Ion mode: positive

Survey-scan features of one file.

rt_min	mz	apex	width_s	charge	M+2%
4.17	639.394	5.6e3	3	-	-
4.17	637.403	5.4e3	2	-	-
4.17	644.739	5.3e3	3	-	-
4.17	549.771	4.6e3	2	-	-
4.17	948.573	4.5e3	2	2	-
4.17	628.219	4.5e3	2	-	-
4.17	556.206	4.4e3	2	-	-
4.17	549.914	4.4e3	3	-	-
4.17	754.063	4.3e3	3	-	-
4.17	762.271	3.7e3	2	-	-
4.17	549.626	3.7e3	2	-	-
4.17	550.625	3.4e3	2	-	-
4.17	771.076	3.1e3	3	-	-
4.17	543.770	3.0e3	2	-	-
4.17	639.725	2.6e3	2	-	-
4.17	632.715	2.6e3	2	-	-
4.17	772.262	2.6e3	2	-	-
4.17	645.078	1.1e4	3	-	-
4.17	645.734	1.0e4	2	3	-
4.17	761.475	7.7e3	2	-	-
4.17	770.484	6.6e3	3	-	-
4.17	770.280	5.9e3	2	-	-
4.17	779.090	5.8e3	2	-	-
4.17	771.475	5.8e3	2	1	-
4.17	652.908	5.5e3	3	3	-
4.17	638.075	5.5e3	2	-	-
4.17	958.344	5.3e3	2	2	-
4.17	770.683	4.9e3	2	-	-
4.17	645.408	4.7e3	2	-	-
4.17	642.235	4.7e3	2	-	-
4.17	561.789	4.6e3	2	-	-
4.17	375.235	4.1e3	3	-	-
4.17	762.870	3.8e3	2	-	-
4.17	771.673	3.8e3	2	-	-
4.17	959.583	3.7e3	2	2	-
4.17	779.880	3.5e3	2	-	-
4.17	770.079	3.4e3	1	-	-
4.17	650.230	3.4e3	2	-	-
4.17	635.726	3.2e3	2	-	-
4.17	770.881	3.0e3	1	-	-
4.17	970.845	3.0e3	2	-	-
4.17	948.087	3.0e3	2	-	-
4.17	988.880	2.9e3	2	-	-
4.17	555.500	2.9e3	2	-	-
4.17	559.920	2.2e3	2	-	-
4.18	652.248	9.2e3	2	3	-
4.18	653.236	8.7e3	3	2	-
4.18	653.070	8.2e3	2	3	-
4.18	780.278	6.4e3	2	-	-
4.18	779.288	5.9e3	2	-	-
4.18	645.571	5.7e3	3	3	-
4.18	958.595	5.4e3	2	-	-
4.18	556.063	5.4e3	3	-	-
4.18	652.083	5.2e3	2	3	-
4.18	969.349	4.9e3	2	2	-
4.18	969.602	4.6e3	2	-	-
4.18	780.081	4.6e3	2	-	-
4.18	787.891	4.6e3	2	-	-
4.18	563.062	4.5e3	2	-	-
4.18	654.070	4.5e3	2	-	-
4.18	562.492	4.5e3	2	-	-
4.18	561.644	4.2e3	2	-	-
4.18	789.083	3.8e3	2	-	-
4.18	562.636	3.8e3	2	-	-
4.18	779.494	3.7e3	2	-	-
4.18	649.403	3.6e3	3	-	-
4.18	970.591	3.5e3	2	2	-
4.18	562.211	3.5e3	2	-	-
4.18	561.935	3.3e3	2	-	-
4.18	660.087	3.3e3	2	-	-
4.18	569.494	3.2e3	2	-	-
4.18	659.411	3.1e3	2	-	-
4.18	555.356	2.7e3	2	-	-
4.18	958.087	2.7e3	2	1	97
4.18	574.511	2.6e3	2	-	-
4.18	981.591	2.6e3	2	-	-
4.18	555.639	2.6e3	2	-	-
4.18	562.918	2.5e3	1	-	-
4.18	241.999	2.2e3	3	-	-
4.18	642.897	2.1e3	1	-	-
4.18	659.752	8.1e3	3	-	-
4.18	659.586	7.3e3	2	3	-
4.18	660.409	6.9e3	2	3	-
4.18	667.747	6.1e3	3	3	-
4.18	568.641	5.5e3	2	-	-
4.18	574.933	5.3e3	2	-	-
4.18	666.920	5.2e3	2	3	-
4.18	562.352	4.9e3	2	-	-
4.18	788.090	4.9e3	2	-	-
4.18	980.603	4.7e3	2	-	-
4.18	660.244	4.6e3	2	3	-
4.18	789.287	4.4e3	2	-	-
4.18	797.099	3.9e3	3	-	-
4.18	567.934	3.9e3	2	-	-
4.18	661.237	3.8e3	2	3	-
4.18	569.351	3.7e3	2	-	-
4.18	980.356	3.7e3	2	2	-
4.18	568.075	3.5e3	2	-	-
4.18	780.477	3.3e3	2	-	-
4.18	992.601	2.9e3	2	2	-
4.18	568.496	2.8e3	2	-	-
4.18	656.742	2.7e3	2	-	-
4.18	991.110	2.5e3	3	2	-
4.18	582.073	2.5e3	2	-	-
4.18	841.505	2.0e3	3	-	-
4.19	667.090	6.3e3	2	-	-
4.19	568.785	5.3e3	2	-	-
4.19	788.890	5.0e3	2	-	-
4.19	674.258	4.8e3	3	-	-
4.19	675.084	4.5e3	2	3	-
4.19	797.109	4.4e3	4	-	-
4.19	575.076	4.3e3	2	-	-
4.19	797.690	4.0e3	2	-	-
4.19	575.786	3.7e3	2	-	-
4.19	991.359	3.5e3	2	1	-
4.19	797.890	3.5e3	3	-	-
4.19	575.217	3.4e3	2	-	-
4.19	796.700	3.4e3	3	-	-
4.19	580.657	3.3e3	2	-	-
4.19	574.370	3.2e3	2	-	-
4.19	574.792	3.2e3	2	-	-
4.19	574.224	3.1e3	2	-	-
4.19	666.754	3.0e3	2	-	-
4.19	580.799	3.0e3	2	-	-
4.19	581.928	2.8e3	1	-	-
4.19	575.640	2.8e3	2	-	-
4.19	580.511	2.7e3	2	-	-
4.19	992.855	2.4e3	2	-	-
4.19	582.217	2.2e3	2	-	-
4.19	565.635	2.2e3	2	-	-
4.19	796.899	4.8e3	3	-	-
4.19	587.655	4.8e3	2	-	-
4.19	581.363	4.5e3	2	-	-
4.19	689.103	3.9e3	2	2	-
4.19	681.764	3.9e3	2	-	-
4.19	586.947	3.8e3	2	-	-
4.19	681.600	3.7e3	2	3	-
4.19	581.220	3.6e3	2	-	-
4.19	587.516	3.4e3	2	-	-
4.19	581.506	3.3e3	2	-	-
4.19	587.093	3.2e3	2	-	-
4.19	674.918	2.8e3	2	3	-
4.19	805.702	2.7e3	2	-	-
4.19	823.310	2.7e3	2	-	-
4.19	587.366	2.5e3	2	-	-
4.19	575.499	2.5e3	3	-	-
4.19	581.789	2.5e3	2	-	-
4.19	674.095	2.4e3	2	3	-
4.19	675.916	2.4e3	2	-	-
4.19	588.364	2.3e3	2	-	-
4.19	798.087	2.3e3	1	-	-
4.20	213.146	4.7e3	3	-	-
4.20	593.801	3.4e3	2	-	-
4.20	689.760	3.3e3	2	1	-
4.20	586.802	3.2e3	2	-	-
4.20	805.506	3.1e3	1	-	-
4.20	682.420	3.1e3	2	3	-
4.20	587.795	3.1e3	2	-	-
4.20	814.307	2.9e3	1	1	-
4.20	696.436	2.7e3	2	-	-
4.20	594.088	2.7e3	2	-	-
4.20	593.378	2.5e3	2	-	-
4.20	593.235	2.3e3	3	-	-
4.20	696.274	2.2e3	2	3	-
4.20	832.121	2.1e3	2	-	-
4.20	593.661	2.1e3	2	-	-
4.20	688.933	3.0e3	2	3	-
4.20	689.925	2.7e3	2	-	-
4.20	814.704	2.5e3	2	-	-
4.20	599.670	2.5e3	2	-	-
4.20	599.527	2.3e3	3	-	-
4.20	841.716	2.3e3	2	-	-
4.20	600.804	2.2e3	2	-	-
4.20	594.795	2.2e3	2	-	-
4.20	606.664	2.1e3	2	-	-
4.20	600.942	2.0e3	2	-	-
4.21	471.183	1.4e4	2	1	-
4.21	606.383	3.2e3	2	-	-
4.21	612.666	2.6e3	2	-	-
4.21	606.523	2.5e3	2	-	-
4.21	605.957	2.3e3	2	-	-
4.21	697.094	2.2e3	2	-	-
4.21	612.810	2.6e3	2	-	-
4.21	703.781	2.3e3	2	-	-
4.21	487.153	2.3e3	2	-	-
4.22	357.137	4.4e3	4	-	-
4.22	266.174	3.0e3	2	-	-
4.22	603.528	2.3e3	3	-	-
4.22	841.339	2.2e3	2	-	-
4.22	136.061	2.1e3	90	-	-
4.23	226.182	4.0e3	3	-	-
4.23	240.965	2.1e3	5	-	-
4.24	757.360	2.1e3	2	-	-
4.24	112.978	1.2e4	294	-	-
4.24	257.975	5.8e3	12	-	-
4.24	282.903	4.2e3	3	-	-
4.25	271.913	2.1e3	6	-	-
4.25	307.181	9.5e3	3	1	-
4.25	373.218	2.7e3	4	-	-
4.25	218.977	2.4e3	6	-	-
4.26	274.965	3.0e3	17	-	-
4.26	147.038	2.9e3	4	-	-
4.26	314.134	7.1e3	3	-	-
4.27	356.076	3.7e3	3	-	-
4.27	229.139	2.1e3	8	-	-
4.27	481.141	8.4e3	3	1	-
4.27	290.073	6.4e3	3	-	-
4.27	292.076	2.9e3	3	-	-
4.28	479.142	6.9e3	3	1	-
4.28	292.069	2.8e3	3	-	-
4.28	836.668	2.1e3	3	-	-
4.28	836.077	2.0e3	2	-	-
4.28	786.262	2.1e3	3	-	-
4.29	851.786	2.8e3	3	-	-
4.29	202.216	7.0e3	3	-	-
4.30	165.045	4.7e3	125	-	-
4.30	245.914	2.6e3	11	-	-
4.30	929.404	2.4e3	3	-	-
4.31	262.113	1.0e4	3	-	-
4.31	851.702	2.5e3	2	-	-
4.32	147.034	2.7e3	3	-	-
4.33	271.916	2.0e3	3	-	-
4.34	301.072	2.4e3	3	-	-
4.35	262.236	8.8e3	2	-	-
4.35	199.188	5.9e3	170	-	-
4.37	282.903	4.5e3	9	-	-
4.38	232.203	2.6e3	2	-	-
4.38	274.968	2.8e3	4	-	-
4.39	163.074	5.2e3	3	-	-
4.39	323.082	3.8e3	3	-	-
4.39	226.215	2.7e3	3	-	-
4.40	245.135	1.1e4	3	-	-
4.40	257.975	5.6e3	9	-	-
4.40	298.039	2.3e3	6	-	-
4.40	247.891	2.2e3	14	-	-
4.40	89.506	2.2e3	72	-	-
4.40	255.010	2.1e3	12	-	-
4.41	217.101	2.2e3	3	-	-
4.41	628.538	2.2e3	31	-	-
4.41	272.933	9.8e3	34	-	-
4.42	282.907	4.2e3	4	-	-
4.42	147.034	2.4e3	21	-	-
4.42	787.604	2.2e3	3	-	-
4.42	314.135	2.1e3	3	-	-
4.42	247.894	2.0e3	3	-	-
4.42	218.974	2.3e3	20	-	-
4.43	210.185	3.9e3	3	-	-
4.43	204.888	2.5e3	32	-	-
4.45	219.897	4.3e3	63	-	-
4.45	330.195	2.9e3	3	-	-
4.45	245.914	2.6e3	6	-	-
4.45	225.914	2.1e3	3	-	-
4.46	187.055	2.8e3	77	-	-
4.46	271.916	2.0e3	16	-	-
4.47	274.965	2.8e3	13	-	-
4.47	932.670	2.6e3	2	-	-
4.48	657.233	6.6e3	6	1	-
4.49	219.899	4.2e3	5	-	-
4.50	257.979	5.2e3	4	-	-
4.50	192.137	3.5e3	3	-	-
4.51	318.877	1.2e4	1	-	-
4.51	280.096	6.2e3	2	-	-
4.51	100.112	4.3e3	2	-	-
4.51	199.942	2.2e3	3	-	-
4.52	282.903	4.2e3	6	-	-
4.52	245.917	2.5e3	5	-	-
4.53	353.144	3.1e3	3	-	-
4.53	229.139	2.5e3	14	-	-
4.54	181.122	3.7e3	3	-	-
4.54	266.094	2.5e3	3	-	-
4.55	171.992	4.5e3	227	-	-
4.56	177.952	2.7e3	15	-	-
4.56	557.218	4.6e3	3	1	-
4.56	552.263	2.2e3	3	-	-
4.56	298.044	2.1e3	3	-	-
4.57	245.914	2.4e3	4	-	-
4.58	272.936	9.2e3	4	-	-
4.59	229.142	2.4e3	2	-	-
4.59	245.917	2.4e3	2	-	-
4.59	734.571	2.1e3	20	-	-
4.59	240.965	2.0e3	3	-	-
4.60	287.173	1.3e4	3	1	-
4.60	232.207	2.4e3	3	-	-
4.62	257.975	5.9e3	4	-	-
4.62	218.151	4.5e3	101	-	-
4.62	367.135	1.1e4	3	1	-
4.62	316.249	7.4e3	3	1	-
4.62	245.914	2.4e3	4	-	-
4.62	223.990	2.1e3	12	-	-
4.64	250.177	1.2e4	7	1	-
4.64	260.925	3.9e3	58	-	-
4.65	219.899	4.3e3	2	-	-
4.66	229.139	2.5e3	9	-	-
4.66	279.092	1.1e4	145	-	-
4.66	301.075	3.8e3	40	-	-
4.67	261.110	4.9e3	25	-	-
4.67	362.195	5.6e3	2	-	-
4.68	272.933	1.0e4	9	-	-
4.68	788.620	2.3e3	5	-	-
4.68	299.893	2.0e3	34	-	-
4.68	219.896	4.2e3	9	-	-
4.68	229.142	2.2e3	4	-	-
4.69	271.188	1.1e4	3	-	-
4.69	289.188	2.5e3	5	-	-
4.70	257.979	5.3e3	9	-	-
4.70	147.037	2.4e3	3	-	-
4.71	375.321	2.6e3	3	-	-
4.71	223.063	2.2e3	3	-	-
4.72	225.195	9.4e3	3	-	-
4.72	344.211	5.8e3	3	1	-
4.72	257.975	5.6e3	4	-	-
4.72	282.903	4.6e3	17	-	-
4.72	247.891	2.6e3	23	-	-
4.72	125.037	2.3e3	45	-	-
4.73	308.125	7.4e3	3	-	-
4.73	270.168	3.0e3	2	-	-
4.73	266.929	2.1e3	4	-	-
4.73	241.970	2.2e3	3	-	-
4.73	240.965	2.1e3	4	-	-
4.74	236.999	3.6e3	65	-	-
4.75	165.046	4.7e3	118	-	-
4.75	249.918	2.8e3	39	-	-
4.75	147.034	2.5e3	3	-	-
4.75	790.563	2.5e3	6	-	-
4.75	278.027	2.2e3	41	-	-
4.75	274.965	2.6e3	21	-	-
4.76	243.101	2.2e3	3	-	-
4.76	288.923	2.0e3	6	-	-
4.77	156.041	5.7e3	293	2	-
4.77	255.010	2.2e3	43	-	-
4.78	359.289	9.2e3	3	1	-
4.78	206.189	2.7e3	3	-	-
4.79	272.936	1.0e4	3	-	-
4.79	219.899	4.6e3	3	-	-
4.79	204.891	2.3e3	32	-	-
4.80	90.507	4.8e3	3	-	-
4.80	177.951	2.3e3	6	-	-
4.81	229.942	2.0e3	3	-	-
4.81	208.943	5.6e3	174	-	-
4.82	257.979	5.5e3	7	-	-
4.83	272.933	1.0e4	8	-	-
4.83	353.157	4.5e3	3	-	-
4.83	247.894	2.6e3	2	-	-
4.84	240.965	2.0e3	5	-	-
4.86	309.130	1.0e4	3	-	-
4.86	219.899	4.5e3	6	-	-
4.86	365.278	2.8e3	3	-	-
4.86	299.896	2.1e3	12	-	-
4.87	255.157	5.4e3	4	-	-
4.87	266.932	2.0e3	5	-	-
4.89	350.141	3.8e3	3	-	-
4.90	90.507	4.7e3	2	-	-
4.90	245.914	2.4e3	4	-	-
4.90	171.140	3.5e3	3	-	-
4.90	256.266	3.4e3	2	-	-
4.91	171.136	3.7e3	4	-	-
4.91	256.263	3.6e3	4	-	-
4.91	223.990	2.1e3	9	-	-
4.91	788.609	2.0e3	4	-	-
4.92	245.917	2.6e3	16	-	-
4.94	216.089	2.0e3	3	-	-
4.94	279.233	2.0e3	3	-	-
4.94	318.298	5.0e3	3	-	-
4.94	70.013	3.2e3	74	-	-
4.95	761.586	2.1e3	20	-	-
4.95	219.896	4.3e3	4	-	-
4.97	344.218	3.6e3	3	1	-
4.97	125.037	2.3e3	3	-	-
4.98	282.907	4.2e3	3	-	-
4.98	308.209	2.0e3	4	-	-
4.98	616.176	1.4e4	4	1	8
4.98	245.077	6.6e3	2	-	-
4.99	272.933	9.8e3	2	-	-
4.99	358.228	4.2e3	4	-	-
4.99	149.022	3.0e3	3	-	-
4.99	177.953	2.5e3	8	-	-
4.99	385.306	1.0e4	3	1	-
4.99	288.291	5.2e3	5	-	-
4.99	788.619	2.0e3	10	1	-
5.00	247.891	2.4e3	3	-	-
5.01	301.072	2.6e3	3	-	-
5.01	273.955	1.0e4	59	-	-
5.01	101.950	8.8e3	1	-	-
5.01	231.907	7.6e3	16	-	-
5.01	280.097	6.6e3	1	-	-
5.01	100.112	4.2e3	1	-	-
5.01	229.143	3.7e3	4	1	-
5.01	200.938	2.6e3	3	-	-
5.01	370.353	2.2e3	14	-	-
5.01	77.038	2.2e3	3	-	-
5.02	90.526	5.4e3	6	-	-
5.02	245.914	2.5e3	6	-	-
5.02	169.976	2.9e3	200	-	-
5.02	229.139	2.7e3	15	-	-
5.03	790.554	3.1e3	37	-	-
5.03	236.070	2.1e3	4	-	-
5.03	272.260	4.7e3	2	-	-
5.03	274.965	2.6e3	9	-	-
5.04	90.507	5.3e3	3	-	-
5.04	254.246	3.7e3	3	-	-
